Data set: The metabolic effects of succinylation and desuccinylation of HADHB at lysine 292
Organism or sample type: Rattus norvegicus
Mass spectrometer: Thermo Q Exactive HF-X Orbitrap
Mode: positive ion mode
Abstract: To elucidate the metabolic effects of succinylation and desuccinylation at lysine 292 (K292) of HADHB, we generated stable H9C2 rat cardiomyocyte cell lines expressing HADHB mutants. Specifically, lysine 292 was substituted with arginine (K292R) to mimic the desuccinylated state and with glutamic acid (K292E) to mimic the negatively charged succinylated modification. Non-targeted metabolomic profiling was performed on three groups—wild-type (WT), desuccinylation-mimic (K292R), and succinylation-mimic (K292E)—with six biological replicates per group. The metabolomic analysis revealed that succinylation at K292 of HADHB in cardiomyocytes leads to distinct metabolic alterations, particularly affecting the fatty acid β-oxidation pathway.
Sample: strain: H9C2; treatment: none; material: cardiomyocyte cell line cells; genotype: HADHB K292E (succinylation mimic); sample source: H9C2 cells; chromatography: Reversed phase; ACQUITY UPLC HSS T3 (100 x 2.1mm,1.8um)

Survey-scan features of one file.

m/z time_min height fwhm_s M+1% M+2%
88.0763 0.21 2.0e7 18 - -
84.0812 0.21 1.2e7 11 - -
84.0812 0.31 1.2e7 5 - -
84.0812 0.37 1.3e7 6 - -
84.0812 0.49 1.2e7 5 - -
88.0763 0.51 1.9e7 8 - -
94.0457 0.58 2.7e7 4 - -
165.0513 0.58 2.0e7 4 14 14
89.1079 0.60 2.1e7 6 - -
84.0813 0.61 2.3e7 9 - -
129.1388 0.62 5.4e7 7 9 -
112.1124 0.62 3.7e7 7 7 -
679.0129 0.64 1.9e8 4 16 -
761.0189 0.64 1.3e8 3 18 -
843.0179 0.64 9.9e7 3 25 -
925.0171 0.64 5.1e7 3 27 5
720.0141 0.64 3.5e7 3 18 -
638.0125 0.64 3.5e7 3 - -
147.1130 0.64 1.8e7 7 7 -
556.0110 0.64 1.6e7 3 35 -
168.1468 0.64 1.5e7 5 - -
638.5146 0.64 1.3e7 3 - -
268.9978 0.66 1.3e9 4 7 1
104.9928 0.66 9.4e8 4 2 1
186.9948 0.66 8.5e8 4 4 1
351.0010 0.66 4.7e8 4 10 2
433.0034 0.66 4.5e8 4 11 2
515.0083 0.66 3.9e8 4 13 3
284.9713 0.66 7.1e7 4 7 7
202.9690 0.66 3.7e7 4 - -
366.9758 0.66 3.7e7 4 - -
448.9769 0.66 3.2e7 4 - -
530.9797 0.66 3.2e7 4 - -
146.0187 0.66 2.7e7 5 - -
612.9869 0.66 2.0e7 3 - -
694.9877 0.66 1.7e7 3 - -
120.9663 0.67 1.3e7 5 - -
146.1652 0.68 2.0e8 7 7 -
246.9332 0.68 1.4e8 2 - -
492.9400 0.68 4.4e7 2 - -
306.9552 0.68 2.7e7 2 - -
96.0425 0.68 2.1e7 7 - -
217.0473 0.68 1.1e7 7 - -
164.9296 0.69 4.4e8 3 - -
142.9483 0.69 4.4e8 3 - -
262.9061 0.69 1.2e8 3 - -
284.8889 0.69 9.8e7 2 - -
304.8907 0.69 3.4e7 2 - -
180.9039 0.69 3.0e7 16 - -
203.2232 0.69 2.3e7 4 - -
244.8706 0.69 1.8e7 2 - -
158.9220 0.69 1.8e7 3 - -
224.9516 0.69 1.7e7 3 - -
222.8890 0.71 6.6e7 3 - -
280.8466 0.71 6.2e7 13 - -
244.9538 0.71 4.6e7 3 - -
282.8451 0.71 3.8e7 13 - -
224.8851 0.71 2.1e7 3 - -
200.9061 0.71 2.0e7 7 - -
458.7642 0.71 1.3e7 4 - -
302.8292 0.71 1.2e7 2 - -
96.9224 0.72 7.8e7 3 - -
258.8644 0.72 4.3e7 6 - -
340.8021 0.72 3.4e7 13 - -
338.8050 0.72 3.1e7 7 - -
260.8629 0.72 2.7e7 7 - -
514.6803 0.72 1.8e7 5 - -
316.8222 0.72 1.6e7 5 - -
516.6745 0.72 1.5e7 5 - -
458.7150 0.72 1.5e7 5 - -
318.8206 0.72 1.5e7 6 - -
574.6342 0.72 1.4e7 5 - -
80.9483 0.73 4.0e8 14 - -
82.9453 0.73 1.6e8 14 - -
138.9068 0.73 9.8e7 7 - -
196.8655 0.73 9.5e7 5 - -
198.8624 0.73 9.1e7 5 - -
140.9035 0.73 7.4e7 6 - -
258.8174 0.73 6.3e7 5 - -
200.8587 0.73 3.4e7 5 - -
336.8252 0.73 1.7e7 14 - -
396.7837 0.73 1.6e7 14 - -
318.7740 0.73 1.6e7 4 - -
142.9005 0.73 1.4e7 5 - -
394.7859 0.73 1.3e7 14 - -
256.8198 0.74 1.2e8 5 - -
254.8234 0.74 9.8e7 5 - -
314.7801 0.74 7.4e7 4 - -
372.7369 0.74 5.2e7 4 - -
316.7771 0.74 4.8e7 4 - -
312.7813 0.74 4.7e7 4 - -
374.7342 0.74 4.5e7 4 - -
430.6959 0.74 3.7e7 4 - -
432.6940 0.74 3.5e7 4 - -
272.7950 0.74 3.2e7 5 - -
98.9194 0.74 3.0e7 13 - -
370.7400 0.74 2.7e7 4 - -
490.6515 0.74 2.7e7 4 - -
270.7970 0.74 2.5e7 5 - -
330.7535 0.74 2.3e7 4 - -
488.6560 0.74 2.2e7 4 - -
212.8395 0.74 2.1e7 5 - -
214.8354 0.74 2.1e7 5 - -
434.6914 0.74 2.0e7 4 - -
274.7921 0.74 1.9e7 4 - -
388.7100 0.74 1.8e7 4 - -
548.6120 0.74 1.8e7 4 - -
446.6717 0.74 1.7e7 4 - -
390.7087 0.74 1.7e7 4 - -
428.6977 0.74 1.7e7 4 - -
376.7322 0.74 1.7e7 4 - -
332.7515 0.74 1.6e7 4 - -
492.6470 0.74 1.6e7 4 - -
448.6683 0.74 1.5e7 4 - -
112.8959 0.74 1.5e7 5 - -
608.5635 0.74 1.3e7 4 - -
546.6160 0.74 1.3e7 4 - -
328.7558 0.74 1.3e7 4 - -
606.5695 0.74 1.3e7 4 - -
506.6247 0.74 1.2e7 4 - -
260.8151 0.74 1.2e7 5 - -
504.6289 0.74 1.1e7 4 - -
261.0873 0.76 9.8e7 4 12 4
283.0700 0.76 2.9e7 5 10 -
376.7782 0.76 1.2e7 5 - -
550.6045 0.76 1.2e7 5 - -
104.1075 0.77 3.0e8 3 5 -
132.0772 0.77 2.0e8 3 4 2
137.0711 0.77 6.3e7 3 - -
406.1319 0.77 2.6e7 4 15 -
203.0523 0.77 1.7e7 5 - -
192.0239 0.77 1.4e7 18 - -
154.0587 0.78 5.8e7 4 - -
116.0709 0.78 3.3e7 3 - -
136.0483 0.78 2.0e7 4 - -
138.0523 0.78 1.3e7 3 - -
338.8251 0.79 2.2e7 14 - -
118.0866 0.79 1.9e7 4 - -
162.0504 0.79 1.3e7 4 - -
220.9090 0.81 8.6e7 10 3 69
278.8688 0.81 3.7e7 15 - -
280.8642 0.81 3.7e7 14 - -
236.8837 0.81 1.6e7 10 - -
238.8812 0.81 1.3e7 10 - -
132.1017 0.81 1.2e7 5 - -
282.8632 0.81 1.1e7 15 - -
104.9928 0.82 5.2e8 7 2 -
186.9957 0.82 1.9e8 5 4 -
244.9539 0.82 1.3e8 5 4 30
268.9979 0.82 8.6e7 4 8 -
162.9511 0.82 6.9e7 10 - -
302.9114 0.82 3.0e7 7 - -
164.9474 0.82 2.3e7 10 - -
304.9104 0.82 2.2e7 6 - -
360.8723 0.82 1.9e7 6 - -
326.9575 0.82 1.8e7 4 - -
362.8693 0.82 1.8e7 7 - -
260.9283 0.82 1.7e7 5 - -
420.8316 0.82 1.5e7 10 - -
202.9696 0.82 1.5e7 4 - -
384.9165 0.82 1.5e7 4 - -
246.9330 0.82 1.4e7 7 - -
120.9663 0.82 1.4e7 7 - -
135.0026 0.83 4.3e7 4 - -
146.0187 0.83 2.9e7 6 - -
418.8286 0.83 1.4e7 10 - -
442.8757 0.83 1.3e7 5 - -
478.7899 0.83 1.2e7 9 - -
351.0029 0.83 1.2e7 4 - -
105.0426 0.86 5.0e7 13 5 -
121.9745 0.87 2.2e7 13 - -
158.1655 0.90 2.9e7 5 8 -
84.0812 0.93 1.9e7 5 - -
268.9979 0.94 1.3e8 2 7 -
185.1149 0.94 8.6e7 13 9 -
301.1419 0.94 3.0e7 14 - -
326.9575 0.94 2.0e7 3 - -
227.1261 0.94 1.7e7 13 14 -
202.9700 0.94 1.3e7 2 - -
408.9583 0.94 1.2e7 2 - -
146.1655 0.96 5.9e8 4 7 -
261.0874 0.96 1.8e8 4 8 3
129.1387 0.96 1.6e8 3 7 -
112.1126 0.96 1.2e8 3 8 -
154.0587 0.96 4.5e7 3 - -
203.2233 0.96 4.3e7 4 9 -
148.0039 0.96 4.2e7 4 - -
169.0586 0.96 4.1e7 4 - -
110.0205 0.96 3.7e7 3 - -
206.0547 0.96 3.4e7 9 6 -
283.0701 0.96 3.2e7 4 6 -
343.1443 0.96 3.2e7 3 34 -
197.0006 0.96 2.5e7 3 - -
406.1321 0.96 2.1e7 4 14 -
168.1467 0.96 2.0e7 5 - -
205.4384 0.96 1.9e7 3 41 -
136.0487 0.96 1.9e7 4 - -
191.0408 0.96 1.9e7 16 - -
215.2230 0.96 1.9e7 4 - -
169.9862 0.96 1.8e7 16 - -
89.1080 0.96 1.6e7 8 - -
98.5126 0.96 1.6e7 3 - -
111.0205 0.96 1.5e7 3 - -
164.0294 0.96 1.4e7 5 - -
154.9902 0.96 1.3e7 3 - -
200.7655 0.96 1.3e7 3 - -
102.0345 0.96 1.1e7 3 - -
132.0772 0.97 5.5e8 3 4 3
116.0707 0.97 2.0e8 4 7 -
148.0600 0.97 1.3e8 2 6 -
239.1055 0.97 1.2e8 3 9 4
147.0765 0.97 8.2e7 3 - -
120.0659 0.97 7.6e7 3 - -
130.0502 0.97 6.1e7 3 - -
265.1119 0.97 5.5e7 4 11 -
184.0730 0.97 5.0e7 3 4 2
229.0993 0.97 4.0e7 2 28 -
90.0555 0.97 3.5e7 3 - -
114.0665 0.97 3.2e7 3 - -
102.1153 0.97 2.6e7 2 - -
84.0448 0.97 2.3e7 4 - -
122.0714 0.97 1.8e7 4 - -
126.0219 0.97 1.2e7 4 - -
80.0500 0.98 1.1e7 3 - -
98.9845 0.99 2.8e8 11 - -
83.0610 0.99 3.7e7 7 6 -
140.0110 0.99 3.3e7 5 - -
262.9062 1.01 2.6e7 10 - -
88.0763 1.04 2.5e7 11 6 -
163.0394 1.06 2.4e7 86 9 -
89.0714 1.06 1.5e7 276 4 -
80.0500 1.06 1.2e7 26 - -
204.1235 1.07 1.5e7 4 9 -
118.0866 1.08 1.1e8 11 5 -
103.0393 1.09 4.5e7 8 5 2
162.0760 1.09 3.1e7 5 6 -
217.0685 1.09 1.4e7 5 9 -
382.8659 1.11 1.4e7 10 - -
120.9663 1.12 1.6e7 6 - -
175.0588 1.12 1.4e7 5 - -
89.0239 1.12 1.3e7 8 - -
265.1120 1.13 2.5e7 3 - -
153.0771 1.14 8.0e8 4 4 5
308.0905 1.14 3.0e8 4 11 5
150.0586 1.14 2.2e8 4 6 4
136.0621 1.14 1.7e8 4 5 -
136.0511 1.14 1.3e8 4 4 5
330.0738 1.14 5.2e7 4 12 -
148.0425 1.14 4.7e7 4 - -
133.0316 1.14 4.0e7 4 - -
107.0721 1.14 3.9e7 4 - -
204.0627 1.14 2.4e7 5 - -
219.0406 1.14 1.9e7 4 - -
203.2233 1.14 1.7e7 9 - -
450.0187 1.14 1.4e7 4 - -
182.0813 1.16 8.1e8 4 10 1
86.0970 1.16 6.6e8 5 6 -
136.0757 1.16 1.5e8 4 10 -
165.0548 1.16 1.3e8 4 8 -
348.0690 1.16 1.0e8 4 14 -
307.0826 1.16 9.2e7 5 22 -
123.0444 1.16 6.8e7 4 - -
664.1156 1.16 5.2e7 4 26 -
95.0494 1.16 3.3e7 5 - -
119.0492 1.16 3.2e7 4 - -
613.1599 1.16 3.1e7 4 34 -
130.0502 1.16 3.0e7 7 - -
428.0367 1.16 3.0e7 12 13 -
91.0546 1.16 2.7e7 5 - -
147.0442 1.16 2.7e7 4 - -
124.0395 1.16 2.2e7 4 - -
332.5625 1.16 1.6e7 4 29 -
191.0477 1.16 1.3e7 3 - -
163.1233 1.16 1.3e7 5 - -
133.0991 1.16 1.2e7 7 - -
85.0892 1.16 1.2e7 13 - -
132.1017 1.17 2.5e9 7 7 -
153.0345 1.17 9.4e8 5 9 -
170.0613 1.17 6.9e8 5 9 -
125.0398 1.17 3.9e8 5 7 -
97.0454 1.17 4.7e7 5 - -
124.0555 1.17 2.0e7 5 - -
194.0610 1.17 1.3e7 5 - -
139.1457 1.21 2.4e9 6 7 -
93.1408 1.21 6.7e8 6 5 -
83.0610 1.21 4.6e7 6 - -
138.1395 1.21 4.2e7 6 - -
218.1385 1.22 2.7e7 13 13 -
307.0825 1.28 6.3e7 5 24 -
83.0610 1.29 5.9e7 6 - -
182.0812 1.31 1.3e8 3 - -
136.0756 1.31 2.4e7 4 9 -
165.0549 1.31 2.0e7 4 - -
84.0812 1.31 1.4e7 18 - -
284.0982 1.32 1.2e7 8 10 -
155.9741 1.33 1.1e7 52 - -
123.0554 1.34 1.1e8 6 6 1
86.0605 1.34 1.2e7 10 7 -
192.7881 1.36 3.0e7 5 40 -
140.0109 1.36 1.8e7 59 - -
226.1227 1.36 1.7e7 6 - -
226.6291 1.37 4.1e7 5 5 -
176.0376 1.37 1.4e7 8 - -
227.1267 1.37 1.2e7 14 16 -
300.6770 1.37 1.2e7 4 21 -
83.0610 1.42 7.7e7 26 - -
173.0782 1.44 3.1e7 8 7 -
205.0644 1.47 2.9e7 8 8 4
367.1497 1.48 3.5e7 8 21 3
268.1044 1.51 3.8e8 8 12 1
136.0620 1.51 5.9e7 8 6 -
149.0231 1.59 2.9e7 140 - -
197.0006 1.68 3.7e7 90 - -
84.0812 1.68 1.5e7 20 8 -
93.6023 1.71 1.6e7 52 - -
95.0496 1.72 1.6e7 9 8 -
107.0494 1.72 1.4e7 9 9 -
131.0493 1.72 1.4e7 10 12 -
149.0600 1.72 1.2e7 10 8 11
166.0862 1.73 1.5e9 9 10 1
120.0808 1.73 6.7e8 9 9 -
103.0545 1.73 8.1e7 10 9 -
118.0653 1.73 1.3e7 10 8 -
188.0685 1.73 1.2e7 10 10 -
210.0509 1.73 1.2e7 10 13 -
102.0555 1.74 2.9e7 103 - -
102.1154 1.75 3.8e7 53 - -
84.0812 1.78 1.5e7 4 - -
85.0892 1.82 1.5e7 23 - -
279.1589 1.84 1.8e7 183 - -
84.0812 1.84 1.3e7 3 - -
267.1087 1.89 1.5e7 6 - -
85.0892 1.90 1.3e7 7 - -
84.0812 1.93 1.2e7 5 - -
84.0812 1.97 1.3e7 5 - -
220.1181 2.00 3.0e8 8 10 1
217.1046 2.00 6.4e7 7 8 -
195.1233 2.00 2.1e7 7 12 -
242.1002 2.02 7.1e7 8 9 2
202.1072 2.02 1.3e7 8 10 -
83.0610 2.14 8.9e7 26 - -
265.1705 2.17 1.2e7 4 33 -
151.0913 2.21 1.5e7 5 10 -
210.1287 2.22 9.2e8 6 12 1
192.0954 2.22 5.3e8 5 - -
193.1013 2.22 2.7e8 5 10 1
191.0891 2.22 1.2e8 5 - -
209.1225 2.22 8.4e7 6 - -
83.0610 2.22 8.0e7 4 - -
150.0852 2.22 3.8e7 5 - -
232.1104 2.22 2.2e7 7 12 -
148.1055 2.22 1.9e7 5 - -
122.0903 2.22 1.8e7 5 - -
164.1234 2.22 1.5e7 5 13 -
163.1166 2.22 1.3e7 5 - -
205.0975 2.23 4.7e8 5 12 1
188.0712 2.23 3.9e8 6 13 1
146.0603 2.23 2.7e7 7 11 -
144.0806 2.23 1.7e7 7 - -
159.0921 2.23 1.3e7 6 14 -
227.0785 2.24 1.1e7 5 14 -
566.8860 2.29 4.4e7 4 - -
567.0887 2.29 3.6e7 4 - -
566.6903 2.29 3.0e7 4 11 -
567.2916 2.29 1.8e7 4 - -
708.3556 2.29 1.8e7 4 59 -
708.1116 2.29 1.7e7 4 88 -
231.1700 2.29 1.2e7 6 12 -
146.1172 2.30 4.3e7 6 8 -
176.0740 2.32 1.8e7 5 9 6
200.0467 2.33 9.0e8 5 9 31
154.0423 2.33 2.6e8 5 9 33
261.1304 2.33 4.4e7 6 11 -
239.1491 2.33 3.7e7 5 12 -
118.0653 2.33 2.8e7 10 - -
256.1759 2.33 1.6e7 6 13 -
119.0731 2.33 1.3e7 5 - -
273.1688 2.33 1.2e7 5 35 -
288.1637 2.44 1.4e7 5 32 -
300.2020 2.58 3.5e7 5 12 -
283.1750 2.58 2.6e7 5 13 -
305.1564 2.59 9.2e7 5 26 -
180.1021 2.59 2.2e7 5 9 -
120.0809 2.59 1.2e7 7 9 -
298.0967 2.63 3.6e8 5 13 4
290.1510 2.63 8.1e7 6 36 -
136.0620 2.63 4.9e7 6 5 -
379.2169 2.64 5.4e7 6 63 -
297.0832 2.65 1.2e7 5 - -
114.0916 2.67 3.6e7 8 8 -
154.9903 2.72 1.2e7 171 - -
130.1592 2.73 4.0e7 7 8 -
341.4048 2.74 1.4e7 11 - -
341.6067 2.77 1.5e7 11 - -
621.8217 2.78 3.1e7 11 - -
349.1828 2.78 1.9e7 6 16 -
828.0844 2.78 1.6e7 11 - -
710.5045 2.78 1.6e7 11 - -
344.2280 2.79 5.8e7 6 15 3
431.7100 2.79 2.8e7 6 49 -
